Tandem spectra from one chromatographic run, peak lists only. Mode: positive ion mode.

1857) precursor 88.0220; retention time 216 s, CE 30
56.050 (4), 60.045 (3), 69.071 (4), 70.066 (100), 72.999 (8)

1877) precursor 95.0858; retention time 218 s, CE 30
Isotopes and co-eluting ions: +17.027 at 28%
53.040 (9), 55.055 (17), 67.055 (72), 95.086 (100)

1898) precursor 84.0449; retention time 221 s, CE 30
55.055 (3), 56.050 (21), 56.966 (1), 71.953 (1), 84.046 (100)

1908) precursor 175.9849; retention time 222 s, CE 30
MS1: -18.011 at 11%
74.939 (3), 76.022 (4), 88.022 (100), 114.957 (30), 115.964 (17), 116.973 (12), 117.980 (21), 130.033 (90), 131.036 (6), 132.967 (10), 134.097 (3), 143.959 (4), 161.010 (4), 161.969 (8)

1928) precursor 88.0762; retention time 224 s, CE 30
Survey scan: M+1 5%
56.050 (1), 69.071 (1), 70.066 (24), 72.045 (1), 72.999 (2), 88.076 (100)

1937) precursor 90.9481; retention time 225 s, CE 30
65.040 (12), 72.082 (100), 72.938 (36)

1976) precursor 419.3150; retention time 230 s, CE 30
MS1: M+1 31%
57.071 (46), 71.086 (100), 72.090 (2), 85.102 (51), 149.023 (86), 150.027 (3), 167.033 (2)

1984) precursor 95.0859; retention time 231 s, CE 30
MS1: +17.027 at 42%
53.039 (13), 55.055 (13), 67.055 (66), 93.070 (9), 95.086 (100)

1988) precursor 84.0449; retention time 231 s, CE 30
55.055 (4), 56.050 (20), 56.966 (1), 71.953 (1), 84.045 (100)

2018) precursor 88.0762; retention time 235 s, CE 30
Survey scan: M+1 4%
56.050 (1), 68.050 (1), 69.071 (1), 70.066 (24), 72.045 (1), 72.999 (2), 88.076 (100)

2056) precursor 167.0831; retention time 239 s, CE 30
120.081 (100), 121.085 (11), 131.050 (4)

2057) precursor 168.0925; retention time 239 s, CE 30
120.081 (25), 121.085 (100), 122.088 (9), 132.053 (4), 150.064 (3)

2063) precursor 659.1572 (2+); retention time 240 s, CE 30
120.081 (33), 136.063 (13), 166.087 (16), 308.136 (8), 411.044 (19), 411.543 (16), 412.043 (100), 412.550 (28), 420.050 (10), 420.548 (21), 421.049 (65), 421.548 (20), 671.948 (7), 1269.933 (8)

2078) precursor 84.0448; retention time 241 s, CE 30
55.055 (4), 56.050 (22), 56.966 (1), 60.952 (1), 67.055 (1), 71.953 (1), 73.921 (1), 84.045 (100)

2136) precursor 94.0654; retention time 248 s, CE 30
53.039 (6), 62.944 (2), 67.055 (6), 91.055 (4), 94.066 (100)

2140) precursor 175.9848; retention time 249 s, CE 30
72.938 (4), 74.938 (4), 88.022 (100), 98.960 (4), 114.957 (30), 115.964 (18), 116.972 (11), 117.980 (23), 130.033 (89), 131.036 (6), 132.967 (11), 133.975 (4), 143.959 (6), 161.969 (8)

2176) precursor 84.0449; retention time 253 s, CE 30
55.055 (4), 56.050 (20), 71.953 (1), 84.045 (100)

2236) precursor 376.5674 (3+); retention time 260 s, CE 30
84.081 (49), 86.097 (41), 129.103 (100), 143.118 (28), 281.200 (12), 308.182 (7), 358.704 (33), 359.207 (23), 532.324 (10), 619.349 (27), 620.358 (7), 716.400 (67), 717.398 (17), 886.503 (10)

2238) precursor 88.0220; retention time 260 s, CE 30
56.050 (4), 69.071 (4), 70.066 (100), 72.999 (8)

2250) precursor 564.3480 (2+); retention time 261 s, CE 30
84.081 (19), 126.305 (9), 129.102 (100), 228.135 (17), 242.188 (26), 313.220 (9), 327.205 (29), 507.810 (8), 615.362 (10), 716.398 (98), 717.398 (30), 815.475 (18), 886.512 (52), 887.505 (22)

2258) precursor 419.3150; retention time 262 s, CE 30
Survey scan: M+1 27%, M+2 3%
57.071 (45), 71.086 (100), 72.090 (3), 85.102 (53), 86.105 (2), 149.023 (83), 167.033 (3)

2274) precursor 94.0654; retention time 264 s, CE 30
53.039 (4), 55.055 (3), 62.063 (2), 67.055 (6), 91.055 (2), 94.066 (100)

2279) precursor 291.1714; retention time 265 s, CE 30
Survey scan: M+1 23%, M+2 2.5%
120.081 (8), 157.067 (7), 186.093 (18), 210.093 (8), 227.109 (13), 228.105 (100), 235.869 (5), 244.025 (8), 245.117 (10), 246.113 (86), 253.880 (20), 274.036 (12), 276.074 (8), 277.906 (6)

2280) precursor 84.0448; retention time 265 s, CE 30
55.055 (5), 56.050 (20), 67.055 (1), 71.953 (1), 84.045 (100)

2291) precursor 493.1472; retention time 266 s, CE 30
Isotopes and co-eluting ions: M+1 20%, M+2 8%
202.108 (79), 203.112 (6), 220.116 (6), 234.042 (6), 244.028 (13), 256.027 (31), 274.036 (100), 275.041 (6), 291.040 (5), 292.049 (65), 345.078 (23), 362.078 (7), 363.087 (9), 457.130 (20)

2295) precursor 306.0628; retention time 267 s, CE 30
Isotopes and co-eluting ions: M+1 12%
88.076 (13), 161.985 (26), 215.025 (7), 216.033 (8), 220.117 (8), 226.015 (25), 234.041 (39), 244.028 (76), 245.029 (4), 256.027 (9), 262.037 (6), 274.036 (50), 292.049 (100), 293.051 (5)

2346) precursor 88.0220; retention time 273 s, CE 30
56.050 (5), 69.071 (5), 70.066 (100), 72.999 (8)

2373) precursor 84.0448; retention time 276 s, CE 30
51.069 (1), 55.055 (4), 56.050 (21), 65.016 (1), 71.953 (2), 84.045 (100)

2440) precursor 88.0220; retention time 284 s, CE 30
56.050 (4), 68.050 (3), 69.071 (5), 70.066 (100), 72.999 (10)

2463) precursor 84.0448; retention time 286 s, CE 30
50.058 (1), 55.055 (3), 56.050 (21), 71.953 (1), 84.045 (100)

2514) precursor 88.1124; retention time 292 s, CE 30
56.050 (4), 68.050 (3), 69.071 (2), 70.066 (100), 71.069 (2), 72.045 (6), 72.999 (8)

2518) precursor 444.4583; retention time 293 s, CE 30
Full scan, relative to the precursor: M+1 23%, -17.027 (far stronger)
57.071 (49), 62.990 (41), 77.006 (24), 85.102 (35), 91.058 (17), 95.016 (46), 117.074 (65), 135.083 (27), 152.057 (100), 283.282 (23), 301.290 (53), 304.062 (17), 315.307 (29), 357.354 (50)

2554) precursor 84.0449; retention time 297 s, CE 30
53.003 (1), 55.055 (5), 56.050 (19), 56.966 (1), 61.978 (1), 71.953 (2), 84.045 (100)

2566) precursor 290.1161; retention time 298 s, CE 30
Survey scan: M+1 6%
57.071 (24), 57.910 (20), 85.102 (22), 119.087 (49), 120.090 (34), 142.032 (32), 170.027 (38), 205.170 (31), 205.939 (23), 221.896 (20), 245.058 (43), 253.880 (100), 264.724 (24), 272.208 (23)

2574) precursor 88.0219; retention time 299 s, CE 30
56.050 (4), 68.050 (3), 69.071 (4), 70.066 (100), 72.999 (8)

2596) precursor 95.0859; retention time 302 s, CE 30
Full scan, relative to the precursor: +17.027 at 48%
51.024 (9), 53.039 (10), 55.055 (23), 67.055 (84), 95.086 (100)

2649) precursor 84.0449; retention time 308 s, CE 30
55.055 (7), 56.050 (22), 71.953 (1), 84.045 (100)

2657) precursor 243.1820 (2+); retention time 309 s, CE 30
57.071 (9), 58.066 (6), 62.061 (21), 70.309 (11), 81.071 (7), 102.092 (100), 123.117 (31), 162.898 (9), 229.930 (16), 243.186 (70), 302.195 (65), 303.199 (12), 424.303 (14), 425.308 (5)

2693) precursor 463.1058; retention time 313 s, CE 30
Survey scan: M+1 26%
117.058 (9), 130.065 (18), 132.082 (7), 259.016 (7), 277.029 (100), 278.029 (8), 315.004 (8), 332.034 (16), 334.046 (7), 400.077 (7), 402.089 (12), 418.089 (9), 428.066 (6), 446.081 (10)

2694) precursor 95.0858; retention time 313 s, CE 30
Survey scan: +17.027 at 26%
53.039 (14), 55.055 (22), 67.055 (85), 93.071 (14), 95.086 (100)

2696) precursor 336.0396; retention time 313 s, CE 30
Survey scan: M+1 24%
130.065 (100), 204.981 (6), 216.982 (6), 258.008 (10), 264.019 (18), 308.902 (6)

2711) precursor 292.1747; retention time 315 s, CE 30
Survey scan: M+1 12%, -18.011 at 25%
53.994 (54), 57.071 (61), 113.984 (77), 130.065 (100), 133.094 (59), 167.177 (72), 170.065 (61), 188.071 (94), 202.125 (71), 210.852 (58), 234.882 (79), 247.179 (95), 278.029 (83), 288.941 (64)

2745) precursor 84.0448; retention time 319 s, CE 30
55.055 (5), 56.050 (24), 56.966 (1), 67.055 (1), 71.953 (2), 84.045 (100)

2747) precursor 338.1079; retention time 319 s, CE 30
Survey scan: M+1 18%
57.071 (3), 61.012 (39), 75.027 (6), 97.102 (3), 103.021 (8), 127.057 (12), 136.062 (9), 155.051 (3), 175.059 (7), 202.059 (13), 203.054 (100), 204.057 (4), 238.076 (3), 338.108 (5)

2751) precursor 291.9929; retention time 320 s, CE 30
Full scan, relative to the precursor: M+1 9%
55.926 (9), 58.066 (10), 131.974 (71), 147.952 (11), 149.986 (28), 165.961 (13), 173.968 (9), 188.002 (16), 191.976 (11), 201.999 (65), 220.008 (100), 233.986 (51), 247.179 (20), 261.912 (10)

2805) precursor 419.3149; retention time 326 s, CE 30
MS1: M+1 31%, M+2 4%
57.071 (48), 71.086 (100), 72.089 (3), 85.102 (54), 127.148 (3), 149.023 (84), 150.027 (4), 167.033 (4)

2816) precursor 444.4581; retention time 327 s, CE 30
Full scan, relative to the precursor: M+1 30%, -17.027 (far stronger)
57.071 (81), 62.991 (68), 71.086 (53), 75.027 (49), 85.102 (43), 93.037 (47), 117.074 (51), 131.090 (32), 152.057 (100), 175.116 (32), 260.922 (31), 301.295 (51), 357.354 (66), 371.335 (40)

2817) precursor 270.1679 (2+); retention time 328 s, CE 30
57.071 (25), 70.066 (68), 83.086 (27), 89.060 (50), 97.102 (19), 103.039 (100), 121.086 (32), 127.087 (45), 131.071 (40), 133.086 (56), 207.124 (58), 235.118 (23), 253.130 (40), 385.254 (58)

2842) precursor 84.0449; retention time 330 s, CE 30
55.055 (7), 56.050 (19), 71.025 (2), 84.046 (100)

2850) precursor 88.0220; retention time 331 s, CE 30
56.051 (4), 68.050 (2), 69.070 (4), 70.066 (100), 72.999 (6)

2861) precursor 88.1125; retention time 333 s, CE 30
56.050 (3), 68.050 (2), 70.066 (100), 72.045 (5), 72.999 (8)

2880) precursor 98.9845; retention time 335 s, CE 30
55.055 (1), 57.035 (1), 70.066 (1), 71.050 (3), 81.071 (1), 83.086 (1), 98.985 (100)

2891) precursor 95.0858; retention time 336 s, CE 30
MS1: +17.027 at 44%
55.055 (11), 65.040 (8), 67.055 (66), 68.050 (9), 71.103 (21), 95.086 (100)

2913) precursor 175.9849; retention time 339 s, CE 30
74.939 (5), 88.022 (100), 98.960 (5), 113.964 (5), 114.957 (33), 115.964 (18), 116.972 (15), 117.980 (24), 130.033 (86), 131.036 (5), 132.967 (12), 133.975 (4), 143.959 (6), 161.969 (8)

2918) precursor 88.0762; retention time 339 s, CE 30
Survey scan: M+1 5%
56.050 (1), 69.071 (1), 70.066 (23), 72.045 (1), 72.999 (2), 88.076 (100)

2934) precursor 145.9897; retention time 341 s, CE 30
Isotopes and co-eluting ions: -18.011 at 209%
60.666 (52), 83.594 (54), 102.082 (71), 117.959 (100), 118.456 (44)

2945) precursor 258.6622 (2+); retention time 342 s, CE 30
120.081 (100), 153.613 (8), 164.900 (18), 166.087 (14), 229.929 (21), 235.659 (25), 240.170 (11), 250.150 (10), 258.662 (23), 306.216 (17), 334.215 (9), 351.239 (20), 369.247 (35), 370.251 (8)

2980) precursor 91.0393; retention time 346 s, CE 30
59.031 (11), 65.040 (10), 72.082 (100), 72.938 (12)

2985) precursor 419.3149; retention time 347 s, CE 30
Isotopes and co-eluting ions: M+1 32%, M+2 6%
57.071 (45), 71.086 (100), 72.089 (3), 85.102 (51), 149.023 (75), 167.033 (4)

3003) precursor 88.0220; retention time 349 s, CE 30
56.051 (3), 69.071 (4), 70.066 (100), 72.999 (8)

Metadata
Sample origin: Homo sapiens
Instrument: Agilent 6545 QTOF
Material: breast cancer cells
Genotype: control (empty vector)
Extract: 80% methanol
Strain: MDA-MB-231
Sample: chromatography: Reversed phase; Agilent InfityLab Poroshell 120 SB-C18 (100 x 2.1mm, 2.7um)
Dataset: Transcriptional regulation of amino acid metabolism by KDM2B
